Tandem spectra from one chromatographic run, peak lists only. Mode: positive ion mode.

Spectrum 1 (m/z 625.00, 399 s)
#M/Z;I(rel)
507.3401;438
461.1425;759
439.3569;460
421.3466;772
351.2145;683
284.2369;577
272.2375;856
270.2219;783
268.2063;999
266.1917;886
265.1074;496
258.2213;493
254.1909;912
252.1750;612

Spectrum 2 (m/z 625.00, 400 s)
#M/Z;I(rel)
461.1422;484
447.2928;424
439.3568;603
421.3461;999
351.2142;473
303.1676;332
284.2370;416
272.2375;758
270.2219;654
268.2066;834
266.1919;594
258.2216;357
254.1906;721
252.1751;420

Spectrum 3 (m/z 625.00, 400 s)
#M/Z;I(rel)
461.1414;304
447.2918;464
439.3562;611
422.3490;300
421.3459;999
351.2137;313
303.1677;411
284.2367;329
272.2369;840
270.2216;586
268.2065;725
266.1915;500
258.2216;322
254.1903;765

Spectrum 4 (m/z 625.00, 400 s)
#M/Z;I(rel)
447.2930;521
439.3569;435
422.3500;225
421.3467;720
303.1678;357
284.2370;285
272.2379;999
270.2218;520
268.2066;550
266.1916;407
258.2222;259
256.2061;242
254.1909;773
208.1126;263

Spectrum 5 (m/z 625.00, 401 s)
#M/Z;I(rel)
557.2213;262
447.2927;499
439.3575;216
421.3462;339
303.1674;212
284.2374;216
273.2404;199
272.2377;999
270.2221;404
268.2063;339
266.1911;284
258.2224;206
254.1909;622
208.1122;219

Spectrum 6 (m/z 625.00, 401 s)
#M/Z;I(rel)
557.2210;270
447.2926;567
284.2368;205
282.2219;289
273.2404;205
272.2377;999
270.2219;356
268.2065;286
266.1910;257
258.2218;177
256.2059;190
254.1907;509
240.1753;177
208.1121;212

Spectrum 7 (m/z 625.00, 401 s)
#M/Z;I(rel)
557.2215;262
447.2931;759
284.2373;237
282.2224;561
273.2407;207
272.2378;999
270.2219;407
268.2061;291
266.1914;270
258.2225;220
256.2058;206
254.1909;475
248.1438;215
240.1754;212

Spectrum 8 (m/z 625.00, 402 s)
#M/Z;I(rel)
448.2954;206
447.2926;999
284.2368;311
282.2220;802
272.2375;938
270.2218;440
268.2062;333
266.1911;318
258.2219;237
256.2063;224
254.1906;482
252.1748;233
248.1439;348
242.1906;237

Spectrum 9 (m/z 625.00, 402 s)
#M/Z;I(rel)
448.2959;205
447.2925;999
284.2369;304
282.2218;614
272.2375;673
270.2219;366
268.2060;264
266.1911;278
258.2217;205
256.2059;201
254.1907;412
252.1749;209
248.1438;315
242.1907;269

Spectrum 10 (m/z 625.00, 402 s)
#M/Z;I(rel)
448.2957;228
447.2930;999
351.2139;201
284.2372;283
282.2218;375
272.2376;533
270.2216;316
268.2065;243
266.1913;262
258.2219;178
254.1907;396
252.1751;184
248.1441;224
242.1907;280

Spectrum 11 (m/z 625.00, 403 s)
#M/Z;I(rel)
448.2960;211
447.2932;999
351.2142;168
284.2373;258
282.2219;209
272.2374;461
270.2219;258
268.2065;230
266.1914;241
258.2217;156
256.2058;160
254.1911;358
252.1756;166
242.1908;298

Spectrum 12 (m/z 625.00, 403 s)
#M/Z;I(rel)
448.2966;214
447.2931;999
351.2141;113
284.2371;219
282.2218;115
272.2378;397
270.2217;224
268.2064;251
266.1910;216
258.2221;128
256.2061;145
254.1909;318
252.1750;133
242.1908;279

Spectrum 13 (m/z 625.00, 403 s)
#M/Z;I(rel)
448.2967;216
447.2931;999
407.3677;140
407.1120;95
284.2375;197
272.2378;346
270.2218;195
268.2065;346
266.1914;220
258.2221;120
256.2058;151
254.1908;274
252.1750;122
242.1910;228

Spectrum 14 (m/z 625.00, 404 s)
#M/Z;I(rel)
448.2963;218
447.2930;999
407.3669;139
284.2375;203
272.2375;362
270.2212;197
268.2065;508
266.1908;261
258.2216;125
256.2062;162
254.1909;254
252.1752;126
248.1434;117
242.1908;200

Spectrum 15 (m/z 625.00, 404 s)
#M/Z;I(rel)
448.2964;219
447.2928;999
353.1020;130
284.2376;215
272.2375;367
270.2217;209
269.2101;132
268.2065;642
266.1911;297
256.2063;179
254.1908;211
252.1757;128
248.1436;126
242.1913;171

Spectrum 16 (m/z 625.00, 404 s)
#M/Z;I(rel)
448.2959;214
447.2930;999
437.3411;197
331.2350;139
287.1737;164
284.2376;225
272.2377;398
270.2218;224
269.2098;135
268.2063;656
266.1908;316
256.2063;211
254.1909;185
242.1908;144

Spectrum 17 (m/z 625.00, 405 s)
#M/Z;I(rel)
448.2964;213
447.2924;999
437.3412;297
392.2404;125
331.2351;207
287.1733;426
284.2372;258
272.2374;448
270.2215;229
268.2061;599
266.1909;322
256.2060;236
254.1907;218
242.1907;121

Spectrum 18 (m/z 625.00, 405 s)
#M/Z;I(rel)
448.2961;212
447.2926;999
437.3416;301
331.2354;207
288.1772;118
287.1732;705
284.2375;270
272.2374;476
270.2217;236
268.2062;453
266.1906;308
256.2061;232
254.1904;267
242.1909;128

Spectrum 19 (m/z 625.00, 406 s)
#M/Z;I(rel)
448.2961;209
447.2924;993
437.3409;239
331.2357;163
288.1766;171
287.1732;999
284.2374;294
272.2374;526
270.2214;233
268.2063;387
266.1909;316
256.2061;198
254.1908;330
242.1907;147

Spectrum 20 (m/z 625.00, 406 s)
#M/Z;I(rel)
448.2954;196
447.2928;886
437.3415;139
288.1771;165
287.1732;999
284.2374;322
272.2374;532
270.2217;238
268.2063;301
266.1908;316
256.2058;184
254.1906;375
252.1745;146
242.1909;201

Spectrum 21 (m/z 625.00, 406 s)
#M/Z;I(rel)
511.1571;495
448.2962;205
447.2927;925
353.2285;201
287.1730;999
284.2372;438
272.2374;669
270.2216;280
268.2062;374
266.1905;379
265.1074;253
256.2058;246
254.1904;519
242.1905;325

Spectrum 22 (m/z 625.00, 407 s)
#M/Z;I(rel)
512.1616;252
511.1578;999
447.2929;642
287.1735;471
284.2376;380
272.2377;536
270.2220;227
268.2064;309
266.1912;298
265.1071;441
254.1908;446
242.1908;294
207.0655;194
149.0236;255

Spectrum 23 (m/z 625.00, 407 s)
#M/Z;I(rel)
512.1607;249
511.1569;999
447.2927;268
287.1729;105
284.2371;187
272.2374;272
270.2216;106
268.2062;146
266.1913;132
265.1071;410
254.1904;222
242.1905;153
207.0655;177
149.0234;228

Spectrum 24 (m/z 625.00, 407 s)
#M/Z;I(rel)
512.1611;255
511.1573;999
447.2925;149
284.2373;127
272.2377;198
270.2218;76
268.2060;92
266.1907;87
265.1072;409
254.1906;149
252.1751;62
242.1904;95
207.0655;167
149.0235;229

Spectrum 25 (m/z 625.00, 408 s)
#M/Z;I(rel)
512.1613;246
511.1579;999
447.2930;100
284.2377;101
272.2379;171
270.2220;60
268.2069;70
266.1915;86
266.1110;61
265.1074;403
254.1910;133
242.1908;70
207.0653;157
149.0236;223

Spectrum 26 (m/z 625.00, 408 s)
#M/Z;I(rel)
512.1611;243
511.1574;999
447.2924;85
284.2373;108
272.2378;196
270.2219;61
268.2065;74
266.1906;95
266.1106;59
265.1073;397
254.1909;161
242.1904;60
207.0655;158
149.0235;225

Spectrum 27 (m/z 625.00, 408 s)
#M/Z;I(rel)
512.1608;248
511.1572;999
447.2918;76
284.2374;134
272.2374;237
270.2219;71
268.2060;87
266.1910;119
265.1072;387
256.2058;95
254.1908;230
252.1747;62
207.0653;175
149.0235;221

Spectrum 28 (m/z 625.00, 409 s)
#M/Z;I(rel)
512.1612;250
511.1571;999
439.3568;103
284.2372;176
272.2375;310
270.2218;95
268.2060;112
266.1908;154
265.1073;384
256.2058;162
254.1905;346
252.1749;84
207.0653;218
149.0233;242

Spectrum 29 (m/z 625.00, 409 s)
#M/Z;I(rel)
512.1611;253
511.1573;999
439.3570;124
284.2376;202
272.2374;321
270.2222;104
268.2057;130
266.1910;147
265.1075;360
258.2217;100
256.2061;207
254.1909;366
207.0655;245
149.0236;238

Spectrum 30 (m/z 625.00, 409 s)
#M/Z;I(rel)
512.1609;256
511.1575;999
439.3565;87
284.2375;176
272.2378;260
270.2217;91
268.2061;130
266.1910;122
265.1074;328
258.2222;96
256.2061;192
254.1908;289
207.0654;264
149.0236;241

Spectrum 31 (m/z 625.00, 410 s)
#M/Z;I(rel)
512.1612;249
511.1577;999
284.2376;170
282.2217;76
272.2378;228
270.2220;86
268.2063;123
266.1909;111
265.1074;321
258.2222;84
256.2058;151
254.1908;260
207.0654;283
149.0233;238

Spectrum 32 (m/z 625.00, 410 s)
#M/Z;I(rel)
512.1611;248
511.1577;999
284.2373;155
282.2218;66
272.2377;211
270.2216;79
268.2060;121
266.1910;116
265.1074;326
258.2219;68
256.2062;123
254.1908;250
207.0653;267
149.0237;237

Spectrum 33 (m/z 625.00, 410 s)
#M/Z;I(rel)
512.1612;244
511.1577;999
284.2376;161
282.2222;64
272.2377;234
270.2221;94
268.2063;132
266.1908;150
265.1075;328
258.2221;64
256.2062;114
254.1908;293
207.0656;269
149.0236;238

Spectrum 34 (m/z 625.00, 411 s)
#M/Z;I(rel)
512.1613;248
511.1578;999
423.3620;101
284.2380;222
272.2379;298
270.2219;108
268.2061;164
266.1909;210
265.1077;318
256.2060;130
254.1908;363
207.0656;286
201.0472;102
149.0234;236

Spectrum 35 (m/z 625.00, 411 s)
#M/Z;I(rel)
512.1610;250
511.1577;999
423.3623;216
284.2374;285
279.0942;147
272.2379;386
268.2067;202
266.1910;294
265.1076;321
256.2064;186
254.1910;430
207.0656;295
201.0469;155
149.0235;233

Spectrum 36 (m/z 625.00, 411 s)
#M/Z;I(rel)
512.1617;239
511.1581;999
448.1872;190
423.3621;316
284.2376;344
272.2378;448
268.2066;222
266.1909;337
265.1078;317
256.2063;258
254.1910;416
242.1908;238
207.0659;349
149.0236;268

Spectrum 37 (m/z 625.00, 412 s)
#M/Z;I(rel)
512.1619;247
511.1577;999
423.3619;267
284.2376;321
274.2738;433
272.2376;454
268.2063;197
266.1907;289
265.1076;319
256.2061;286
254.1905;334
242.1907;289
207.0656;393
149.0234;345

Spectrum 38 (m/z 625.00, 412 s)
#M/Z;I(rel)
512.1615;247
511.1577;999
453.1158;423
297.0396;193
284.2375;286
274.2743;893
272.2375;400
266.1909;236
265.1071;358
256.2064;257
254.1907;280
242.1905;248
207.0653;484
149.0235;553

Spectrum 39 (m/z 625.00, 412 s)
#M/Z;I(rel)
512.1605;172
511.1573;726
453.1155;677
355.0811;230
297.0394;313
284.2374;213
275.2775;175
274.2743;999
272.2374;304
265.1073;328
254.1904;198
207.0654;505
189.0550;187
149.0234;675

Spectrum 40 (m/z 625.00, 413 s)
#M/Z;I(rel)
511.1573;569
454.1186;228
453.1151;999
413.1229;218
355.0810;358
297.0393;438
284.2375;178
274.2740;934
272.2372;290
265.1074;306
254.1906;181
207.0654;569
189.0550;266
149.0233;859

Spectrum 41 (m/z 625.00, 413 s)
#M/Z;I(rel)
511.1570;303
454.1186;224
453.1151;999
413.1231;205
355.0813;354
297.0392;444
284.2375;132
274.2741;543
272.2373;230
265.1072;218
254.1904;124
207.0654;478
189.0548;249
149.0234;777

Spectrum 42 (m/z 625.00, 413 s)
#M/Z;I(rel)
511.1577;165
454.1190;230
453.1155;999
413.1233;201
355.0812;341
297.0395;421
284.2375;115
274.2741;290
272.2375;196
265.1075;161
207.0653;416
189.0549;227
149.0235;729
121.0286;113

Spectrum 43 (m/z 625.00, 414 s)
#M/Z;I(rel)
454.1190;225
453.1156;999
413.1236;202
355.0815;329
327.1421;126
297.0397;413
284.2375;112
274.2741;156
272.2377;194
265.1077;140
207.0655;403
189.0551;209
149.0236;710
121.0287;111

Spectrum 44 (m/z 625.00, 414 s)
#M/Z;I(rel)
454.1190;216
453.1155;999
413.1234;205
355.0812;318
327.1418;182
297.0396;393
284.2375;140
272.2376;229
265.1074;138
254.1908;126
236.1439;176
207.0655;426
189.0549;206
149.0235;724

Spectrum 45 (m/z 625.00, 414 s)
#M/Z;I(rel)
511.1570;235
454.1188;228
453.1151;999
413.1233;219
355.0811;333
327.1418;387
297.0396;410
284.2375;227
272.2376;318
254.1907;204
236.1435;313
207.0655;497
189.0550;215
149.0234;767

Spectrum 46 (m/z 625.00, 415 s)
#M/Z;I(rel)
511.1572;494
453.1155;960
355.0809;304
327.1416;999
297.0394;362
284.2371;336
272.2372;455
268.2064;220
266.1906;209
265.1074;245
254.1906;365
236.1435;445
207.0656;588
149.0235;829

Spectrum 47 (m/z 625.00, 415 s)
#M/Z;I(rel)
511.1576;322
453.1157;490
355.0817;144
328.1451;147
327.1417;999
297.0395;181
284.2372;205
272.2375;260
268.2065;148
265.1075;142
254.1909;249
236.1435;231
207.0654;324
149.0235;440

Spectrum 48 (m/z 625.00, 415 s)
#M/Z;I(rel)
511.1580;192
453.1157;457
355.0812;127
328.1448;145
327.1418;999
297.0399;162
284.2378;151
272.2375;186
268.2062;113
265.1079;106
254.1908;185
236.1440;132
207.0655;245
149.0237;381

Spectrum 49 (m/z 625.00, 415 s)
#M/Z;I(rel)
511.1576;118
454.1193;124
453.1157;554
355.0815;156
328.1451;157
327.1418;999
297.0396;195
284.2373;133
272.2375;170
268.2063;123
254.1906;163
207.0654;247
189.0548;110
149.0236;427

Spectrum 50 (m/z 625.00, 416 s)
#M/Z;I(rel)
454.1191;156
453.1153;707
355.0815;183
328.1450;147
327.1415;999
297.0396;225
284.2374;151
272.2375;187
268.2064;138
256.2065;130
254.1906;162
207.0652;272
189.0546;126
149.0234;496

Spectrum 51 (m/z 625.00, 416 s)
#M/Z;I(rel)
454.1187;182
453.1151;874
355.0808;221
328.1449;144
327.1414;999
297.0396;264
284.2373;208
272.2374;255
268.2064;183
256.2061;193
254.1906;203
207.0653;327
189.0546;144
149.0234;584

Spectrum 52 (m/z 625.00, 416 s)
#M/Z;I(rel)
454.1189;214
453.1153;999
355.0814;253
327.1415;834
297.0398;306
284.2375;313
272.2377;391
268.2062;251
266.1907;169
258.2219;204
256.2063;269
254.1906;304
207.0654;359
149.0234;666

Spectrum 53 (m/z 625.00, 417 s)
#M/Z;I(rel)
470.3628;299
453.1157;999
355.0814;263
327.1417;477
297.0397;317
284.2374;423
272.2378;495
268.2060;293
258.2219;253
256.2064;308
254.1907;363
236.1436;254
207.0657;400
149.0235;695

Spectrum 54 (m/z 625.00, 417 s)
#M/Z;I(rel)
470.3626;370
453.1154;999
355.0813;262
297.0392;302
286.2527;320
284.2373;454
272.2377;551
268.2062;314
266.1905;256
256.2058;251
254.1906;369
236.1436;306
207.0653;407
149.0234;750

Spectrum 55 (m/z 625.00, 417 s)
#M/Z;I(rel)
470.3622;383
453.1157;999
441.3726;708
423.3621;643
353.0715;495
297.0400;340
286.2531;467
284.2374;556
272.2378;638
268.2062;398
254.1905;438
236.1439;350
207.0656;442
149.0235;810

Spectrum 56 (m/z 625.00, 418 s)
#M/Z;I(rel)
599.3940;330
453.1156;404
442.3765;298
441.3729;999
424.3658;274
423.3624;912
353.0714;710
317.0508;224
286.2530;298
284.2378;336
272.2376;397
268.2064;302
254.1908;276
149.0237;360

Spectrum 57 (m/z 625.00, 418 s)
#M/Z;I(rel)
599.3940;350
442.3763;305
441.3724;999
424.3654;280
423.3620;899
353.0714;743
335.0608;206
317.0505;231
284.2375;224
272.2374;245
268.2062;247
254.1906;193
225.1965;222
159.0289;177

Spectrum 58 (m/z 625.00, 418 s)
#M/Z;I(rel)
599.3939;346
442.3767;309
441.3727;999
424.3654;265
423.3620;874
353.0715;714
335.0610;202
317.0508;235
284.2373;183
272.2376;215
268.2064;270
254.1909;194
225.1964;318
159.0289;167

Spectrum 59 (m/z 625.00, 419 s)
#M/Z;I(rel)
599.3939;351
442.3763;306
441.3725;999
424.3651;275
423.3622;899
353.0716;715
335.0610;200
317.0504;223
284.2378;213
272.2377;256
268.2065;371
254.1907;240
225.1967;482
100.1126;230

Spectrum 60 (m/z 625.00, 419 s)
#M/Z;I(rel)
599.3936;351
442.3761;307
441.3727;999
424.3661;276
423.3622;882
353.0717;736
317.0505;227
284.2377;272
272.2378;306
268.2065;485
254.1908;337
225.1968;647
222.1282;222
100.1123;297

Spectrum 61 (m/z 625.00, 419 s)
#M/Z;I(rel)
599.3940;351
442.3763;288
441.3726;999
424.3654;269
423.3621;900
353.0716;705
284.2376;420
272.2375;465
268.2064;727
266.1906;292
254.1905;501
225.1965;850
143.1177;290
100.1123;416

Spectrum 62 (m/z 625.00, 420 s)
#M/Z;I(rel)
599.3940;307
441.3726;823
439.3565;431
423.3623;763
353.0717;579
286.2528;396
284.2375;643
272.2378;727
268.2064;973
266.1908;473
254.1906;727
225.1968;999
143.1184;347
100.1123;466

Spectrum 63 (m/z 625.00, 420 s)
#M/Z;I(rel)
441.3722;487
439.3568;415
423.3619;432
353.0722;354
286.2529;467
284.2377;760
272.2376;784
270.2213;364
268.2065;999
266.1906;557
254.1907;837
252.1751;381
225.1964;675
100.1123;370

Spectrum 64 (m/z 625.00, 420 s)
#M/Z;I(rel)
485.1792;294
439.3571;326
309.2066;295
286.2528;597
284.2378;939
282.2223;335
280.2065;361
272.2379;971
270.2217;438
268.2065;999
266.1908;647
254.1910;948
252.1753;550
225.1966;434

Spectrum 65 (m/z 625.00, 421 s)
#M/Z;I(rel)
471.2001;447
407.3660;294
286.2536;699
284.2383;999
282.2220;517
280.2066;380
272.2386;980
270.2221;465
268.2063;862
266.1913;675
256.2063;297
254.1911;850
252.1756;710
240.1750;314

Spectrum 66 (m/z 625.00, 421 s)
#M/Z;I(rel)
471.1987;805
286.2527;796
284.2375;999
282.2218;673
280.2066;374
272.2378;959
270.2217;503
268.2062;780
266.1911;660
256.2059;290
254.1908;829
252.1745;879
240.1751;316
207.0651;268

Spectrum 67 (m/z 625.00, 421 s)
#M/Z;I(rel)
471.1994;969
286.2532;942
284.2375;999
282.2220;834
280.2066;417
272.2381;956
270.2241;581
268.2064;828
266.1910;688
256.2060;254
254.1911;820
252.1752;990
240.1748;310
207.0664;274

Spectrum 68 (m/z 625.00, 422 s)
#M/Z;I(rel)
471.1992;867
286.2531;918
284.2376;941
282.2220;739
280.2068;395
272.2382;924
270.2325;866
268.2061;784
266.1909;718
254.1910;774
252.1750;999
242.1902;260
240.1751;257
116.0707;354

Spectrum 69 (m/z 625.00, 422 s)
#M/Z;I(rel)
471.2002;340
330.2646;355
286.2530;567
284.2374;541
282.2225;350
280.2062;245
272.2386;559
270.2393;999
268.2062;507
266.1907;470
254.1908;509
252.1753;587
242.1909;168
116.0706;557

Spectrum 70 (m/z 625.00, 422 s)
#M/Z;I(rel)
400.1743;198
330.2647;412
286.2536;329
284.2382;350
282.2221;181
280.2065;162
272.2387;354
271.2442;164
270.2411;999
268.2067;346
266.1909;345
254.1909;343
252.1754;317
116.0708;616

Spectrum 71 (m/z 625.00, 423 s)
#M/Z;I(rel)
400.1753;238
330.2654;471
286.2537;253
284.2388;301
282.2224;125
280.2077;133
272.2386;286
271.2456;164
270.2423;999
268.2067;313
266.1916;305
254.1911;311
252.1761;231
116.0711;764

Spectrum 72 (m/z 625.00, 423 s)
#M/Z;I(rel)
400.1736;329
330.2645;442
286.2535;286
284.2377;350
282.2221;161
280.2066;165
272.2384;335
271.2438;175
270.2416;999
268.2068;371
266.1908;373
254.1909;360
252.1757;227
116.0709;590

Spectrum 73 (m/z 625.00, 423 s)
#M/Z;I(rel)
400.1743;358
330.2647;392
286.2535;351
284.2379;463
282.2228;250
280.2067;208
272.2384;437
270.2399;999
268.2066;462
266.1913;472
256.2061;179
254.1911;484
252.1756;260
116.0708;559

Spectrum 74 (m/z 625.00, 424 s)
#M/Z;I(rel)
400.1734;321
330.2642;315
286.2534;527
284.2379;714
282.2222;372
280.2068;311
272.2381;610
270.2371;999
268.2063;633
266.1906;631
254.1908;636
252.1753;358
240.2328;480
116.0705;437

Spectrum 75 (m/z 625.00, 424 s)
#M/Z;I(rel)
372.2146;226
286.2529;459
284.2376;569
282.2216;292
280.2066;244
274.2538;250
272.2376;498
270.2312;551
268.2063;490
266.1904;460
254.1907;517
252.1756;314
248.1444;289
240.2327;999

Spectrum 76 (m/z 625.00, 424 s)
#M/Z;I(rel)
372.2149;221
286.2531;249
284.2378;308
282.2223;155
275.2011;137
274.2541;174
272.2380;264
270.2261;217
268.2065;229
266.1914;247
254.1904;295
252.1756;207
241.2363;163
240.2330;999

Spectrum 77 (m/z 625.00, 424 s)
#M/Z;I(rel)
421.3466;103
372.2151;181
286.2531;170
284.2375;203
275.2008;109
274.2538;120
272.2375;167
270.2237;126
268.2063;152
266.1913;161
254.1907;207
252.1756;158
241.2359;165
240.2328;999

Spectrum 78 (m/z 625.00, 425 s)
#M/Z;I(rel)
441.3731;117
439.3573;110
423.3623;111
372.2155;129
286.2530;132
284.2382;165
272.2381;139
270.2233;100
268.2066;126
266.1909;116
254.1912;180
252.1754;147
241.2363;170
240.2330;999

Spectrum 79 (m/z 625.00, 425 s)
#M/Z;I(rel)
599.3938;233
442.3762;127
441.3725;413
439.3570;181
423.3620;347
421.3464;122
286.2531;129
284.2375;153
272.2381;134
268.2062;125
254.1908;166
252.1753;139
241.2360;160
240.2327;999

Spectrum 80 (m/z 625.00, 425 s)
#M/Z;I(rel)
617.4052;262
600.3985;218
599.3947;573
442.3769;306
441.3731;999
439.3574;273
424.3661;238
423.3625;767
421.3468;164
284.2377;168
254.1908;173
241.2361;156
240.2329;984
163.0603;159

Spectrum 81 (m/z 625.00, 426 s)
#M/Z;I(rel)
617.4050;264
600.3976;211
599.3939;572
442.3761;305
441.3726;999
439.3570;201
424.3655;232
423.3620;764
421.3465;119
405.3515;109
284.2378;109
254.1907;111
240.2327;461
163.0602;160

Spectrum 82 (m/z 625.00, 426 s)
#M/Z;I(rel)
617.4045;266
600.3977;219
599.3940;582
581.3829;117
442.3765;312
441.3726;999
439.3565;157
424.3654;229
423.3621;756
405.3515;108
321.0816;103
240.2328;230
222.1279;122
163.0603;155

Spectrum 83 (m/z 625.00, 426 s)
#M/Z;I(rel)
617.4048;272
600.3978;219
599.3942;582
581.3832;115
442.3760;305
441.3725;999
439.3568;131
424.3653;227
423.3621;769
286.2530;122
284.2379;112
240.2328;122
222.1281;173
163.0599;158

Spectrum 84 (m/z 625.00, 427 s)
#M/Z;I(rel)
617.4049;272
600.3971;225
599.3942;588
515.2256;130
442.3764;305
441.3725;999
424.3655;231
423.3621;768
335.1833;303
286.2531;170
284.2373;125
222.1278;268
163.0602;158
137.0600;170

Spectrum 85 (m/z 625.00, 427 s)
#M/Z;I(rel)
617.4048;281
600.3961;240
599.3950;590
515.2261;240
442.3768;307
441.3732;999
424.3659;227
423.3626;780
335.1834;857
286.2539;269
284.2380;198
236.1443;213
222.1281;411
137.0602;432

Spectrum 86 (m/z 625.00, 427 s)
#M/Z;I(rel)
599.3940;302
515.2260;209
442.3765;160
441.3728;520
423.3622;415
336.1869;174
335.1832;999
286.2533;253
284.2374;163
272.2372;135
236.1440;222
222.1280;328
221.1199;140
137.0600;484

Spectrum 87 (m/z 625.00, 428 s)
#M/Z;I(rel)
599.3934;160
515.2253;140
441.3728;311
423.3619;256
336.1864;169
335.1829;999
286.2533;259
284.2376;159
272.2374;134
268.2059;135
240.1749;130
236.1437;227
222.1279;278
137.0599;457

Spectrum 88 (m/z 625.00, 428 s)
#M/Z;I(rel)
599.3942;180
441.3727;489
423.3622;441
336.1869;169
335.1829;999
286.2529;376
284.2372;218
272.2370;177
268.2060;200
254.1905;173
240.1748;218
236.1436;288
222.1275;280
137.0599;501

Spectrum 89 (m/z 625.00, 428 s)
#M/Z;I(rel)
599.3936;309
442.3758;309
441.3730;999
424.3658;289
423.3621;977
335.1835;768
286.2534;523
284.2378;311
268.2064;284
254.1910;245
240.1753;332
236.1437;316
222.1280;272
137.0600;422

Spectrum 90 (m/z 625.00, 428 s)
#M/Z;I(rel)
599.3945;294
442.3763;314
441.3727;999
424.3658;283
423.3623;948
353.0715;199
335.1836;258
286.2533;352
284.2378;218
268.2064;196
266.1913;164
254.1906;180
252.1753;164
240.1753;241

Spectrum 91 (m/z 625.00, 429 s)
#M/Z;I(rel)
599.3939;303
442.3763;307
441.3726;999
424.3656;292
423.3624;963
353.0713;193
286.2531;351
284.2377;204
268.2064;186
266.1907;163
256.2635;191
254.1908;211
252.1747;176
240.1752;205

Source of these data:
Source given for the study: cover crops
Sample: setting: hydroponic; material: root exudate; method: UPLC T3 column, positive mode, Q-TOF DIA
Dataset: CoverCrop RootExudates LCMS/MS DIA
Keywords: cover crops, root exudates
